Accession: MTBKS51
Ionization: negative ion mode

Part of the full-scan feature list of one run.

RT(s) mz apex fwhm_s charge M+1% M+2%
994 407.272 1.1e1 5 - - -
994 779.447 1.8e1 3 - - -
994 114.936 1.7e1 7 - - -
994 339.195 1.7e1 8 - - -
994 265.145 9.1e0 5 - - -
995 263.166 2.8e1 11 - - -
995 325.192 2.6e1 3 - - -
995 167.875 6.1e0 4 - - -
995 495.321 4.0e1 8 - - -
995 691.528 2.0e1 5 - - -
995 611.426 1.2e1 3 - - -
996 135.898 1.5e1 6 - - -
996 712.500 1.2e1 8 - - -
996 549.443 1.0e1 6 - - -
997 641.442 1.0e1 5 - - -
997 713.184 2.9e1 4 - - -
997 102.936 1.3e1 5 - - -
997 1002.266 7.1e0 5 - - -
999 713.493 3.7e1 13 - - -
999 465.345 3.2e1 4 - - -
999 325.185 2.6e1 6 - - -
999 613.462 1.4e1 3 - - -
999 118.899 8.1e0 8 - - -
999 681.535 2.1e1 4 - - -
1000 627.447 1.4e1 4 - - -
1000 715.173 1.2e1 10 - - -
1000 902.697 2.3e1 5 - - -
1000 198.861 1.3e1 6 - - -
1000 759.615 1.3e1 6 - - -
1001 234.819 3.5e1 8 - - -
1001 118.929 9.1e0 7 - - -
1001 887.672 8.4e0 4 - - -
1001 132.865 8.1e0 5 - - -
1002 198.865 1.8e1 7 - - -
1002 114.934 1.3e1 7 - - -
1002 178.842 1.2e1 2 - - -
1002 831.574 7.1e0 4 - - -
1002 123.903 6.1e0 4 - - -
1003 903.679 1.1e1 3 - - -
1003 452.322 3.9e1 3 - - -
1004 763.574 2.3e1 7 - - -
1004 573.446 1.5e1 5 - - -
1004 236.822 1.3e1 6 - - -
1004 927.241 8.4e0 6 - - -
1005 293.181 2.2e1 5 - - -
1005 120.904 6.1e0 4 - - -
1005 135.899 1.9e1 10 - - -
1005 102.935 1.7e1 3 - - -
1006 901.675 2.4e1 6 - - -
1006 714.182 1.4e1 7 - - -
1006 407.266 1.3e1 5 - - -
1006 682.530 1.2e1 5 - - -
1007 136.894 3.8e1 5 - - -
1007 759.614 2.0e1 9 - - -
1007 424.340 8.5e0 4 - - -
1007 683.501 3.5e1 14 - - -
1007 218.826 2.5e1 6 - - -
1007 222.846 1.0e1 6 - - -
1007 705.470 7.1e0 6 - - -
1008 524.350 5.1e0 4 - - -
1008 713.181 2.9e1 7 - - -
1008 925.230 2.7e1 10 1 59 -
1008 299.255 1.1e1 6 - - -
1008 645.523 9.5e0 5 - - -
1009 234.824 3.4e1 7 - - -
1009 473.268 8.1e0 6 - - -
1009 452.330 3.6e1 10 - - -
1009 698.501 1.5e1 7 - - -
1009 760.602 1.1e1 4 - - -
1009 468.338 9.1e0 8 - - -
1009 178.840 6.2e0 2 - - -
1010 667.517 1.4e1 3 - - -
1010 202.863 1.2e1 7 - - -
1011 697.504 3.5e1 6 - - -
1011 713.190 3.3e1 3 - - -
1011 691.542 2.8e1 9 - - -
1011 182.989 1.9e1 4 - - -
1011 220.824 1.2e1 4 - - -
1011 118.902 1.2e1 5 - - -
1011 283.261 1.1e1 4 - - -
1011 572.429 2.6e1 8 - - -
1011 466.348 2.4e1 3 - - -
1011 479.348 1.8e1 6 - - -
1011 132.990 1.0e1 5 - - -
1012 201.862 2.8e1 6 - - -
1012 759.629 2.6e1 10 - - -
1012 263.162 2.2e1 5 - - -
1012 176.846 7.1e0 4 - - -
1012 236.817 2.0e1 3 - - -
1012 698.515 1.8e1 4 - - -
1012 197.814 1.5e1 5 - - -
1012 685.506 1.4e1 4 - - -
1012 132.865 9.1e0 3 - - -
1012 918.682 8.1e0 4 - - -
1013 325.187 2.8e1 8 - - -
1013 135.898 2.4e1 7 - - -
1013 723.577 5.1e0 4 - - -
1013 1351.979 4.1e0 4 - - -
1013 695.539 1.5e1 7 - - -
1013 132.995 7.7e0 5 - - -
1013 109.935 7.1e0 4 - - -
1014 234.820 3.4e1 4 - - -
1014 452.324 2.9e1 9 1 45 -
1014 162.840 8.1e0 6 - - -
1014 197.864 1.1e1 3 - - -
1014 564.334 7.7e0 3 - - -
1015 325.194 2.5e1 5 - - -
1015 439.360 2.1e1 6 - - -
1015 440.351 9.1e0 3 - - -
1016 806.623 3.8e1 4 - - -
1016 132.874 1.3e1 4 - - -
1017 683.503 2.9e1 5 - - -
1017 888.407 9.1e0 3 - - -
1018 787.411 2.1e1 3 - - -
1018 482.330 1.3e1 6 - - -
1018 817.420 2.8e1 4 - - -
1018 694.380 2.2e1 4 - - -
1018 733.457 2.0e1 2 - - -
1018 1184.840 1.1e1 4 - - -
1019 171.103 1.9e1 5 - - -
1019 485.288 3.8e1 11 - - -
1019 827.472 2.0e1 3 - - -
1019 143.069 1.9e1 4 - - -
1019 486.280 1.7e1 4 - - -
1020 739.332 3.7e1 7 - - -
1020 621.359 3.2e1 4 - - -
1020 836.526 2.7e1 3 - - -
1020 810.473 2.4e1 4 - - -
1020 804.418 2.1e1 7 - - -
1020 787.435 2.1e1 5 - - -
1020 1472.924 1.4e1 2 - - -
1020 407.189 1.1e1 4 - - -
1020 757.416 3.2e1 5 - - -
1020 717.403 2.4e1 4 - - -
1020 860.483 2.0e1 3 - - -
1020 684.503 1.4e1 3 - - -
1020 752.406 8.1e0 4 - - -
1021 715.382 4.0e1 6 - - -
1021 777.390 3.8e1 3 - - -
1021 675.353 3.4e1 3 - - -
1021 779.359 2.5e1 3 - - -
1021 677.371 2.3e1 3 - - -
1021 125.062 8.6e0 4 - - -
1021 980.557 3.6e1 5 - - -
1021 683.514 3.6e1 9 - - -
1021 955.568 2.7e1 3 - - -
1021 486.296 1.8e1 4 - - -
1021 102.938 1.4e1 6 - - -
1022 830.465 3.2e1 4 - - -
1022 137.895 1.5e1 7 - - -
1022 1197.900 7.1e0 3 - - -
1022 974.553 3.4e1 2 - - -
1022 907.496 1.9e1 5 - - -
1022 1081.491 1.4e1 5 - - -
1023 585.370 3.5e1 3 - - -
1023 184.866 2.8e1 5 - - -
1023 877.479 1.3e1 4 - - -
1023 118.900 2.7e1 9 - - -
1023 132.903 1.9e1 5 - - -
1023 293.180 1.6e1 6 - - -
1023 1030.517 1.0e1 4 - - -
1024 438.347 2.0e1 7 - - -
1024 905.453 1.6e1 3 - - -
1024 150.889 1.3e1 5 - - -
1024 612.431 1.2e1 4 - - -
1024 452.411 3.9e1 5 - - -
1024 916.509 2.3e1 4 - - -
1024 118.927 1.5e1 8 - - -
1024 453.421 1.1e1 4 - - -
1025 843.432 2.9e1 11 - - -
1025 885.488 2.4e1 3 - - -
1025 102.934 1.8e1 5 - - -
1025 946.479 1.7e1 4 - - -
1025 197.805 1.6e1 3 - - -
1025 1039.551 1.5e1 4 - - -
1025 1055.465 1.0e1 4 - - -
1025 763.382 2.0e1 4 - - -
1025 885.469 1.5e1 8 - - -
1025 160.919 1.1e1 4 - - -
1025 132.921 8.7e0 3 - - -
1025 219.822 8.1e0 5 - - -
1026 197.855 1.8e1 5 - - -
1026 541.427 1.2e1 4 - - -
1026 972.535 4.2e1 4 - - -
1026 845.453 3.7e1 8 - - -
1027 977.525 9.1e0 5 - - -
1027 929.430 9.1e0 5 - - -
1027 701.515 8.1e0 2 - - -
1027 695.543 2.7e1 4 - - -
1027 406.269 2.6e1 2 - - -
1027 905.476 1.8e1 5 - - -
1027 120.899 5.1e0 5 - - -
1028 998.568 1.9e1 2 - - -
1028 926.233 1.6e1 6 - - -
1028 883.457 1.4e1 5 - - -
1028 222.841 1.3e1 6 - - -
1028 916.498 1.2e1 3 - - -
1028 220.821 2.1e1 5 - - -
1028 865.450 1.6e1 5 - - -
1028 518.956 1.0e1 3 - - -
